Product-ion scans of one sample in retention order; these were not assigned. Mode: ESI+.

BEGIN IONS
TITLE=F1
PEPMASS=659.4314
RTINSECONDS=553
262.2403 4
279.1610 4
280.2512 4
327.2180 4
355.1794 100
356.1830 25
357.1901 7
432.2513 7
500.4767 9
501.4808 4
516.4781 4
518.4912 17
519.4916 5
534.4869 3
536.5010 4
538.5191 4
641.4391 12
642.4458 5
656.4583 4
656.5508 5
657.4426 10
659.4338 25
END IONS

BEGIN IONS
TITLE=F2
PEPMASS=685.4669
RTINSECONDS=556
187.0896 1
189.1077 1
213.1089 1
231.1206 1
253.1422 1
279.1608 1
297.1738 1
329.2005 2
330.2034 1
343.1776 1
369.1953 22
370.1994 5
371.2028 1
387.2068 3
388.2112 1
429.2195 10
430.2218 2
625.4446 6
626.4474 2
627.4533 1
682.5945 1
685.4662 100
END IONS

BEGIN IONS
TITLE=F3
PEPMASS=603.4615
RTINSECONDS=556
85.0308 19
169.0782 46
171.0938 36
185.0746 31
185.1105 20
187.0897 26
195.0965 58
197.0750 89
213.1081 98
231.1231 27
237.1463 24
253.1430 38
269.1760 23
279.1615 81
297.1730 89
298.1787 22
311.1895 53
315.1857 27
329.2018 100
330.2042 24
347.2125 31
601.4423 43
END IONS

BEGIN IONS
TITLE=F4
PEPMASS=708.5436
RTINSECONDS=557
121.0726 7
133.0751 9
145.0749 8
149.1057 8
175.0959 7
213.1080 6
231.1219 7
276.2513 13
295.1496 7
297.1705 10
329.1989 11
331.1878 6
339.1818 13
355.1790 100
356.1830 13
401.2206 7
403.2018 6
449.2397 8
570.4433 8
705.4823 16
705.6038 7
706.5503 12
END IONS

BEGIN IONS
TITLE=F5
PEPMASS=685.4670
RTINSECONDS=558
169.0791 1
213.1098 1
297.1741 1
315.1862 1
329.2019 1
343.1802 1
369.1961 20
370.1990 4
371.2044 1
387.2064 2
388.2103 1
429.2196 10
430.2224 2
625.4453 5
626.4469 3
627.4517 1
667.4558 1
668.4617 1
682.6002 1
685.4671 100
END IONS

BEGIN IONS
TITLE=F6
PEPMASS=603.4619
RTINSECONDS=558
169.0787 38
171.0945 36
185.0742 25
195.0968 47
197.0766 67
213.1085 81
229.1054 24
231.1197 25
237.1478 25
245.1364 23
253.1431 38
255.1601 22
279.1607 78
280.1660 19
297.1722 89
298.1772 21
311.1891 28
315.1833 25
329.2006 100
330.2029 25
601.4438 48
603.4533 19
END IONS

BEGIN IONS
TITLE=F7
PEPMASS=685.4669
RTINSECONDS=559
137.0701 1
187.0905 1
231.1209 1
297.1734 1
313.1672 1
315.1820 1
329.1979 1
369.1956 17
370.1994 4
371.2078 1
387.2064 2
429.2189 14
430.2228 4
432.2486 2
625.4469 4
626.4463 2
627.4553 1
667.4546 9
668.4586 4
682.6019 3
683.6034 1
685.4666 100
END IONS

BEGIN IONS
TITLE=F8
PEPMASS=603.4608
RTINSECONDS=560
161.0362 8
161.1104 6
179.0475 13
189.0333 6
197.0675 10
207.0459 24
225.0578 100
226.0635 19
281.1280 9
315.1801 9
317.2019 6
321.1236 9
329.2021 9
433.2502 26
434.2604 6
489.3152 8
493.2751 36
494.2841 11
545.3806 58
546.3853 19
600.4286 16
601.4419 37
END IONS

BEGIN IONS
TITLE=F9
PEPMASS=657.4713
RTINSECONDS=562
275.1857 2
276.2556 2
301.2022 2
323.1875 9
324.1890 2
341.1989 75
342.2020 17
343.2038 2
355.1814 1
500.4818 1
514.4968 3
518.4893 1
532.5059 3
533.5121 1
597.4488 100
598.4517 45
599.4554 8
654.4443 2
654.5641 4
655.4542 5
655.5723 3
657.4705 25
END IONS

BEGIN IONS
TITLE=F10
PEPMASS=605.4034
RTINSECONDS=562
161.0354 5
179.0491 6
207.0455 11
213.1133 3
225.0583 44
226.0644 3
281.1229 3
319.2133 3
321.1196 3
339.1825 6
433.2506 11
434.2531 4
490.3131 4
491.3125 3
493.2750 10
494.2758 3
545.3793 21
546.3850 8
547.3856 2
602.4389 19
603.4475 15
605.4028 100
END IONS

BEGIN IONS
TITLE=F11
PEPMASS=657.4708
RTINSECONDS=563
276.2547 8
323.1863 13
327.2169 7
334.2963 10
341.1984 82
342.2016 18
355.1781 12
514.4951 18
515.4980 10
518.4911 10
532.5055 28
533.5101 13
595.4361 9
597.4482 100
598.4515 40
599.4554 8
654.4443 8
654.4856 7
654.5676 25
655.4542 62
655.5725 12
657.4697 34
END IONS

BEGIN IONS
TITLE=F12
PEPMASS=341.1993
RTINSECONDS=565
88.0454 4
102.0623 5
106.0482 5
107.0539 5
109.0346 4
109.0704 4
111.0515 4
119.0566 4
124.9941 4
125.0328 5
135.0908 5
149.1049 4
161.0700 4
169.0795 6
173.1101 4
183.0426 8
209.0608 4
237.1449 4
241.1490 5
339.1837 10
341.1974 100
END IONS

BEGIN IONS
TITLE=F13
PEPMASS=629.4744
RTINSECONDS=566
145.0735 3
171.0926 3
197.0593 3
311.2165 3
325.2021 8
339.1823 8
341.2000 8
343.2142 12
344.2142 3
355.1773 3
357.1913 3
371.1741 3
371.2146 5
373.2277 24
374.2314 6
375.2436 3
575.4278 3
626.4366 10
626.5264 6
627.4423 47
627.5286 8
629.4714 100
END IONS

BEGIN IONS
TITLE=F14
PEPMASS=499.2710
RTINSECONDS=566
105.0403 2
109.0676 1
123.0140 2
124.0225 2
137.0321 2
163.0490 2
165.0654 1
179.0477 1
179.0843 3
181.0250 4
197.0577 2
237.0967 2
242.1296 1
272.2795 1
295.1397 2
350.1545 1
351.1692 2
485.3225 1
496.4688 1
497.2303 2
497.3925 31
499.2708 100
END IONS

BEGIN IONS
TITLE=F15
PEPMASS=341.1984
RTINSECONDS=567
93.0374 6
105.0387 8
107.0539 9
123.0113 5
135.0934 4
149.0715 6
151.0851 5
169.0790 5
173.1099 6
339.1770 28
341.1985 100
END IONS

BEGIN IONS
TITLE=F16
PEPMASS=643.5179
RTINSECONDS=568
95.0529 4
262.2375 60
263.2403 12
264.2526 6
280.2498 25
281.2525 4
334.3011 3
337.1661 7
339.1799 3
355.2161 5
500.4794 98
501.4831 32
502.4911 11
518.4905 100
519.4942 36
520.5021 16
583.4329 3
625.5051 5
640.4440 12
640.9457 9
641.4442 9
641.5688 3
END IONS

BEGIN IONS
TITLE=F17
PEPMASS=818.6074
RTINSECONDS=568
86.0625 6
104.0748 4
128.1169 4
146.9562 32
184.0518 44
613.5547 17
614.5605 6
633.5222 4
635.5387 36
636.5402 12
637.5420 3
757.5166 12
758.5178 7
759.5331 100
760.5364 52
761.5410 12
762.5431 4
798.5966 7
799.6042 4
815.5695 30
816.5880 36
818.6075 78
END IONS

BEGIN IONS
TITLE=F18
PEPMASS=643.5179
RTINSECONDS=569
109.0699 6
262.2381 69
263.2428 14
264.2514 7
280.2494 24
281.2545 6
337.1667 14
339.1820 7
355.2148 22
356.2206 6
500.4791 92
501.4827 38
502.4910 12
518.4906 100
519.4945 39
520.5011 14
583.4326 22
584.4341 8
640.4453 13
640.5641 5
640.9459 9
641.4430 9
END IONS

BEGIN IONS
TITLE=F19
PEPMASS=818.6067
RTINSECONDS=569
86.0626 7
104.0752 5
146.9561 31
184.0517 37
275.2252 3
383.3628 3
613.5577 16
614.5577 8
635.5369 26
636.5405 15
637.5464 5
757.5182 9
758.5189 4
759.5318 100
760.5360 55
761.5358 12
762.5406 3
798.5958 7
799.5979 3
815.5681 9
816.5975 24
818.6066 74
END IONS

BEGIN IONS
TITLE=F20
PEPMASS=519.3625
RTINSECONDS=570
83.0154 2
123.0893 2
151.0106 2
159.0575 2
211.1306 2
237.1275 6
249.0948 2
280.2519 3
295.1060 4
305.1244 2
309.0954 3
351.1675 2
407.2319 23
408.2435 7
461.2811 2
475.3304 2
500.4756 4
516.3547 2
516.4016 3
517.3829 96
517.4592 4
519.3637 100
END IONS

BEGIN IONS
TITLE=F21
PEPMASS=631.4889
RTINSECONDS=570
105.0378 2
133.0742 2
159.0917 2
179.1208 2
315.1833 2
325.2017 4
327.2176 8
341.1976 5
343.2136 6
344.2186 2
357.1938 6
371.1752 4
373.2269 4
374.2317 3
375.2429 23
376.2478 7
377.2469 2
628.4510 6
628.5408 2
629.4687 30
629.5900 7
631.4898 100
END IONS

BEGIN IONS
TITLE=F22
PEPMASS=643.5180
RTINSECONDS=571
262.2385 68
263.2425 11
264.2529 7
280.2497 27
334.2970 5
339.1834 7
341.1956 6
355.2145 81
356.2182 18
416.2524 16
500.4792 100
501.4832 34
502.4900 15
518.4897 95
519.4932 34
520.5019 17
583.4323 72
584.4349 29
585.4397 7
640.4448 10
640.9478 5
641.4620 11
END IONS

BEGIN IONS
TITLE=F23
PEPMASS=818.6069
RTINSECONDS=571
85.0669 5
86.0620 6
104.0763 7
135.0904 3
146.9564 27
184.0516 39
613.5520 12
614.5566 7
633.5282 3
635.5360 31
636.5396 16
637.5441 4
757.5161 11
758.5132 4
759.5322 100
760.5368 51
761.5418 11
798.5943 5
799.5984 4
815.5702 9
816.5953 22
818.6069 71
END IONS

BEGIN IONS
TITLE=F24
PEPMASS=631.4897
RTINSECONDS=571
133.0749 9
159.0937 9
315.1855 12
325.2045 13
327.2211 17
341.1987 14
343.2178 12
355.1754 9
357.1947 36
358.1993 10
371.1766 27
372.2132 14
373.2225 14
375.2411 23
376.2493 13
377.2983 8
628.4554 51
628.5324 12
628.6165 11
629.4562 92
629.5809 28
631.4899 100
END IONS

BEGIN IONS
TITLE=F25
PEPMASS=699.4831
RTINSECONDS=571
165.0647 4
185.1087 3
209.1006 4
237.0935 3
264.2548 4
319.1784 5
320.1394 6
355.1762 3
369.1957 18
369.2477 3
429.2216 11
445.2538 3
518.4969 4
588.3448 5
639.4587 5
640.4576 16
641.4198 3
641.4576 7
696.5143 13
696.6166 5
697.4934 11
699.4825 100
END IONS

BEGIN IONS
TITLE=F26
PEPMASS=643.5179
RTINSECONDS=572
133.0742 5
262.2386 74
263.2394 16
264.2523 10
280.2504 27
281.2528 5
334.3001 5
341.1989 6
355.2162 15
416.2516 23
417.2547 7
500.4788 89
501.4837 42
502.4921 16
518.4899 100
519.4918 38
520.5024 16
583.4323 14
584.4351 7
640.4484 7
640.5652 5
641.4629 13
END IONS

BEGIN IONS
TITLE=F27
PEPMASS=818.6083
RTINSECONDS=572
86.0628 8
104.0765 5
146.9561 28
184.0517 35
383.3591 4
613.5597 13
614.5605 7
633.5205 4
635.5359 34
636.5399 13
637.5502 4
757.5124 9
758.5377 3
759.5319 100
760.5366 55
761.5417 14
762.5424 3
763.5240 3
798.5967 6
815.5696 11
816.5947 20
818.6047 71
END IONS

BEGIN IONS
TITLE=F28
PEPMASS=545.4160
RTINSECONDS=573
93.0385 2
109.0724 2
121.0725 2
123.0116 2
151.0876 5
159.0925 2
186.9681 2
188.1248 2
219.0812 6
237.0894 3
249.1350 2
260.2234 3
278.2363 2
288.2252 2
288.2473 2
315.1785 2
331.2441 2
542.3953 3
543.2660 2
543.3484 2
543.3988 19
545.4141 100
END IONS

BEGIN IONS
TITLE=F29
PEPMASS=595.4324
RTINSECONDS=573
109.0711 2
149.0725 2
159.0941 3
163.0500 2
165.0684 2
177.1048 2
189.0705 2
204.1215 2
337.1661 15
338.1727 7
339.1835 10
340.1841 2
341.2005 17
342.2008 2
343.2148 5
443.3068 3
592.4534 2
592.5189 2
592.6774 6
593.4168 73
593.6804 5
595.4324 100
END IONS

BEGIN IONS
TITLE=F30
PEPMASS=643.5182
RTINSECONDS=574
133.0742 5
262.2381 64
263.2427 13
264.2546 10
280.2508 21
281.2522 6
339.1835 7
343.2132 6
355.2130 5
416.2523 13
500.4797 100
501.4825 39
502.4936 18
518.4909 91
519.4933 39
520.5013 20
583.4300 5
585.4468 5
640.4506 7
640.5676 6
641.4615 10
643.5115 6
END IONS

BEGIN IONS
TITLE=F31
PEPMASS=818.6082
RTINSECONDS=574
86.0621 7
104.0762 4
128.1156 5
146.9565 28
184.0522 29
613.5526 15
614.5575 7
633.5140 3
635.5374 30
636.5414 16
637.5453 3
747.5021 8
757.5199 10
758.5269 3
759.5335 100
760.5376 53
761.5360 13
763.5145 3
798.5942 5
815.5683 17
816.5919 23
818.6047 65
END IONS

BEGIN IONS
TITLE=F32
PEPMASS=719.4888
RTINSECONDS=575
133.0733 5
159.0932 7
184.0516 100
185.0562 4
255.1938 7
325.2620 12
327.2231 6
355.2178 24
356.2171 12
416.2511 16
503.4944 5
517.3760 4
520.5031 6
577.5502 9
578.5587 7
656.4869 5
659.4684 32
660.4681 18
716.5104 20
716.5685 16
717.4174 5
717.5266 69
END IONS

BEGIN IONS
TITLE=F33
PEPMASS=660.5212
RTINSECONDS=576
105.0399 23
157.0776 26
161.1091 31
177.0698 55
213.1432 32
223.1295 40
241.1435 54
259.1549 30
264.2563 23
276.2554 53
315.1841 31
333.1957 23
334.2985 32
375.2409 23
514.4954 92
515.4997 54
532.5074 77
533.5093 32
597.4459 22
657.4682 100
657.5116 85
658.4704 62
END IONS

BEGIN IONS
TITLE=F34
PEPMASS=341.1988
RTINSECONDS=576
119.0528 5
124.0181 4
147.0892 7
159.0933 8
172.1003 4
193.0965 4
198.1295 5
217.0165 5
253.1170 7
296.3179 4
339.1819 16
341.1977 100
END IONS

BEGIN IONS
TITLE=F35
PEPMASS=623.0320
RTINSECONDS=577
125.9626 4
289.9297 6
331.9434 7
343.2114 4
351.9522 8
353.9481 4
369.1949 6
393.9630 18
395.9588 5
413.9675 13
415.9679 14
455.9822 16
457.9787 7
475.9896 17
477.9850 30
478.9823 4
540.0040 80
541.0084 12
558.0150 27
620.4256 5
621.4435 10
623.0323 100
END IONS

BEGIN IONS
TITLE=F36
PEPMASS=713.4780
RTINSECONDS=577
121.0726 2
145.0787 2
161.1080 2
168.0495 2
177.0683 2
184.0521 8
214.1065 3
315.1825 2
325.2620 3
349.1893 4
355.1791 100
356.1837 18
357.1854 2
418.2658 4
502.4992 2
520.5075 2
653.4707 2
710.5204 4
710.5961 2
710.6268 2
711.4979 7
713.4840 14
END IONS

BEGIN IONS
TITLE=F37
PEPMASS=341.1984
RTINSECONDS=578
81.0351 8
93.0363 6
131.0597 5
149.0723 6
155.1187 5
171.0907 5
209.0579 15
215.1321 6
237.0956 4
282.3037 6
283.1894 4
339.1851 18
341.1999 100
END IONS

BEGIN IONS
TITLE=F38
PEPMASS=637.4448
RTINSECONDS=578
84.9944 9
135.0902 8
159.0904 6
161.1088 10
181.0610 7
297.1931 8
323.1856 6
339.1877 8
353.1650 14
353.2003 9
355.1792 100
356.1832 22
357.1907 7
383.2138 8
383.3574 7
385.2293 16
575.4289 8
579.4359 6
609.4178 11
634.5070 14
635.4229 18
637.4418 40
END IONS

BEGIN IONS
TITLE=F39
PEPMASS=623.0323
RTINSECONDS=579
125.9619 5
269.9200 5
287.9327 5
291.9244 5
331.9439 12
343.2147 11
351.9483 6
353.9466 6
369.1950 7
393.9644 23
395.9571 5
413.9702 15
415.9648 13
455.9820 18
475.9904 22
477.9853 37
540.0042 89
541.0073 12
558.0174 30
620.4390 5
621.4506 11
623.0326 100
END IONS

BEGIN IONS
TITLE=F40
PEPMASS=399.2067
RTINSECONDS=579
83.0526 3
121.0740 3
123.0509 3
141.0621 3
147.0551 2
161.1094 2
177.0649 3
179.0473 3
195.0973 3
223.0835 3
251.1099 4
279.0898 3
291.2268 2
337.1607 3
339.1905 3
397.2043 6
399.2074 100
END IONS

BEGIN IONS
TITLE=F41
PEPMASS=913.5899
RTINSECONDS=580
104.0762 17
151.0903 5
184.0506 8
305.9692 24
341.1996 5
419.2469 10
427.2770 5
445.2899 7
517.2745 22
518.2833 10
579.2697 6
595.4329 6
639.2831 7
683.5202 50
684.5284 49
685.5298 9
910.5465 14
910.7152 98
911.5441 14
911.6341 14
911.7195 67
913.5891 100
END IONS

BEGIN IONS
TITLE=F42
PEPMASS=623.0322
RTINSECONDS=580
269.9216 4
289.9309 5
331.9446 11
333.9396 4
343.2163 5
351.9498 8
353.9487 4
369.1959 5
393.9643 21
413.9680 12
415.9649 12
455.9807 18
457.9756 6
475.9898 18
477.9839 41
540.0042 87
541.0099 9
558.0149 27
620.4420 6
621.4482 10
623.0315 100
END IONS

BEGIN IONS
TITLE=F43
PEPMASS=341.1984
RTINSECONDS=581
119.0553 3
121.0718 4
123.0118 3
131.0581 6
135.0908 4
149.0687 4
149.1122 3
159.0522 4
169.0777 4
249.0980 3
283.1910 3
296.3177 3
298.2651 5
339.1798 16
339.3372 4
341.1983 100
END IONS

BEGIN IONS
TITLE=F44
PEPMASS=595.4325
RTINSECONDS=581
91.0221 1
123.0492 1
149.0719 2
157.0772 1
177.0697 1
309.1544 1
323.1873 1
325.2036 1
337.1673 4
339.1835 24
340.1871 4
341.1976 8
342.2101 1
343.2155 2
355.1771 1
592.4045 2
592.4926 1
592.6737 6
593.3253 2
593.4178 24
593.6813 3
595.4334 100
END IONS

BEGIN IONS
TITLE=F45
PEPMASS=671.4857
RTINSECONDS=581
135.0875 4
147.0924 5
261.0948 17
352.2545 7
355.2147 80
356.2178 16
357.2293 22
358.2361 6
416.2516 21
583.3957 8
609.4489 77
610.4503 20
611.4644 31
612.4683 10
668.4553 5
668.5146 7
668.5815 8
669.3595 8
669.4709 100
669.5872 7
669.9672 38
671.4794 39
END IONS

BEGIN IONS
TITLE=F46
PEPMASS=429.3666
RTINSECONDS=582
95.0541 4
109.0707 3
135.0543 6
137.0690 7
139.0497 3
149.0715 11
163.0881 22
165.0680 100
166.0712 10
175.0888 7
177.0678 20
177.1071 5
179.0819 3
187.0898 3
189.1068 3
191.0853 16
201.1090 3
205.1027 16
219.1200 7
247.1533 4
289.2018 3
429.3672 15
END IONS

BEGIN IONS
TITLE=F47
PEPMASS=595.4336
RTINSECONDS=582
109.0704 2
173.0748 2
181.0639 2
310.2984 2
323.1843 2
337.1664 9
338.1762 2
339.1835 34
340.1867 10
341.1986 14
342.2068 2
343.2166 2
355.1789 2
592.3925 2
592.4435 2
592.5087 2
592.6719 10
593.3176 2
593.4188 25
593.5220 3
593.6811 4
595.4331 100
END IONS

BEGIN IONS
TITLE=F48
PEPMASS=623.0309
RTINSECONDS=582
269.9235 4
289.9327 5
331.9418 7
351.9522 5
355.1776 5
393.9639 18
413.9696 10
415.9678 12
455.9834 12
457.9757 6
475.9887 14
477.9869 31
540.0043 82
541.0067 10
558.0154 24
621.4479 8
623.0326 100
END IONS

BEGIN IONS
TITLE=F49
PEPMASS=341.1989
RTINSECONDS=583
93.0369 3
123.0129 4
125.0670 4
135.0900 4
137.0695 4
139.0504 4
159.0923 5
165.0273 3
169.0820 4
171.0908 4
173.0735 3
183.0428 5
197.1118 5
209.0580 8
223.0728 3
339.1821 16
339.3360 4
341.1969 100
END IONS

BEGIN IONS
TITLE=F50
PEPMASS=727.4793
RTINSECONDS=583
71.0483 2
149.1058 2
184.0537 3
213.1061 2
297.1742 4
329.2007 3
349.1855 3
351.1871 12
352.1846 4
383.3708 2
411.2163 3
471.2360 4
472.2280 2
667.4540 7
668.4670 3
669.4689 2
685.4379 4
686.4503 3
724.5015 4
724.5607 3
725.5261 4
727.4799 100
END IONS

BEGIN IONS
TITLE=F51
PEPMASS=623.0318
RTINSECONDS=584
289.9308 7
331.9432 10
339.1830 4
351.9515 7
355.1785 5
373.9564 4
393.9630 17
413.9707 11
415.9650 10
416.9564 3
455.9836 14
457.9766 5
475.9902 18
477.9851 29
540.0043 79
541.0062 11
558.0155 27
621.4467 8
623.0319 100
END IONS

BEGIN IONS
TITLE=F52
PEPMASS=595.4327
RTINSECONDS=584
119.0562 2
165.0663 2
237.0958 5
313.2041 2
323.1883 2
325.2013 4
337.1661 13
337.2655 2
338.1705 4
339.1833 16
340.1894 3
341.1982 14
343.2157 6
592.4214 3
592.4553 2
592.4985 2
592.6735 8
593.3127 2
593.4166 28
593.5065 4
593.6760 3
595.4332 100
END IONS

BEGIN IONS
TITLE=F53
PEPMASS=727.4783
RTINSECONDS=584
132.0759 2
184.0516 2
277.1616 2
297.1784 2
329.1998 3
351.1842 14
352.1938 3
355.1771 3
369.1885 2
383.3608 2
411.2079 4
471.2308 3
657.4481 2
667.4584 4
668.4498 2
670.4762 2
685.4376 3
693.4478 2
724.5081 8
725.5510 7
725.6697 3
727.4783 100
END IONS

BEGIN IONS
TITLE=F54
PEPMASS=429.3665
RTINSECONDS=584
95.0518 5
139.0489 7
145.0767 6
149.0747 9
159.0935 5
163.0864 15
165.0677 100
167.0478 10
173.1103 5
175.0881 6
176.0962 5
177.0669 24
181.0647 8
184.0532 5
191.0851 18
197.0922 6
205.1026 11
219.1190 7
255.1017 5
427.2314 12
427.2955 17
429.3606 11
END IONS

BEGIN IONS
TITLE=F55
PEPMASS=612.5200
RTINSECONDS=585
84.9946 18
95.0524 4
123.0131 5
177.0685 4
177.1426 7
188.0228 5
195.1533 9
297.1935 18
316.2520 5
339.1820 5
341.1962 4
355.1802 10
357.1935 7
359.2164 6
609.3363 7
609.4246 16
609.5010 6
609.6729 9
610.3431 5
610.4314 13
610.4999 7
612.5204 100
END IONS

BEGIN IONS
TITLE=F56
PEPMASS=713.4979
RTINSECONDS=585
159.0949 1
184.0514 1
213.1084 1
325.2631 1
329.2016 2
355.1796 13
356.1798 3
369.1960 19
370.1986 5
387.2083 2
428.3657 1
429.2190 9
430.2215 3
431.2265 1
647.4202 1
653.4783 5
654.4797 2
710.5404 2
710.6292 1
711.4813 2
711.5379 6
713.4977 100
END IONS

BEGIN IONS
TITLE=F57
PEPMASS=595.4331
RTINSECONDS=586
195.0776 2
237.0537 2
237.0918 5
313.2032 3
313.2605 2
325.2048 4
337.1651 7
339.1823 21
340.1831 3
341.1982 24
342.2070 5
343.2136 14
479.3285 2
577.4166 2
592.4619 3
592.6741 8
593.3052 3
593.4122 33
593.5421 2
593.5775 2
593.6801 4
595.4319 100
END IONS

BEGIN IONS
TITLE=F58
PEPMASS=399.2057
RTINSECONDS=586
109.0747 3
123.0142 5
145.0811 4
163.0856 5
175.0863 3
177.0652 3
181.0619 3
183.0410 3
184.8690 5
193.1435 3
317.2082 3
339.1849 5
340.3514 8
341.1920 4
397.1852 4
399.2066 100
END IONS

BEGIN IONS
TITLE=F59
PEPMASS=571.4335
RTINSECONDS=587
121.0725 2
147.0903 2
159.0940 2
161.0676 2
169.0779 2
177.0664 2
187.1270 2
237.0916 2
245.1010 3
267.1094 2
300.2743 2
313.1619 2
315.1835 6
323.1890 2
513.3926 2
531.3966 7
532.4019 4
568.4407 3
568.4901 3
569.3063 3
569.4139 10
571.4327 100
END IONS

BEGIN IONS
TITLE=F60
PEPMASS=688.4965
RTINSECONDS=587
130.0023 1
166.0609 2
234.1333 1
355.1775 1
366.2351 1
368.2484 16
369.2523 4
371.2118 1
432.2486 100
433.2525 26
434.2489 6
627.4561 1
627.5311 1
669.4778 3
670.4727 1
685.4493 5
685.5026 4
686.0091 1
686.4603 3
688.4936 6
END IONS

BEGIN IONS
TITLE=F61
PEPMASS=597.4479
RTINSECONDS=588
145.0750 2
161.0704 2
173.1093 2
217.1018 2
227.1622 2
323.1847 2
325.2051 7
326.2070 3
337.1690 3
339.1824 27
340.1896 2
340.2173 3
341.2010 25
342.2030 4
343.2150 25
344.2201 4
497.3900 3
579.4537 2
594.4208 6
594.4876 4
595.4324 100
597.4465 66
END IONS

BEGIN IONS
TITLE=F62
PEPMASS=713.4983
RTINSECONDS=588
84.9932 1
264.1787 1
325.2632 1
346.2655 2
347.2664 1
349.1859 1
355.1793 2
369.1963 16
370.2017 3
387.2075 3
429.2175 8
517.3811 2
586.5190 1
651.4976 2
653.4801 6
654.4809 3
655.4905 2
702.4050 2
710.5359 1
710.6232 3
711.5408 31
713.4977 100
END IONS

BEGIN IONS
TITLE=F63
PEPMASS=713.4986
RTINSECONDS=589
177.1063 2
184.0520 2
346.2658 2
349.1880 2
355.1804 2
369.1945 19
370.1974 4
387.2104 3
402.2753 2
429.2209 10
430.2222 3
517.3883 3
653.4767 5
655.5379 2
669.4016 2
702.3950 2
710.5214 3
710.6210 3
711.4111 2
711.5404 50
711.6241 2
713.4987 100
END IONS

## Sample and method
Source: Sarcophyton trocheliophorum
Acquired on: maXis
Sample: latitude and longitude as deposited: 7.27 N, 134.53 E; extract: dichloromethane-methanol (1:1); method: C18 reverse phase, ESI positive, maXis; material: soft coral crude extract; setting: Short Drop-Off
Study: Sarcophyton coral samples from Palau
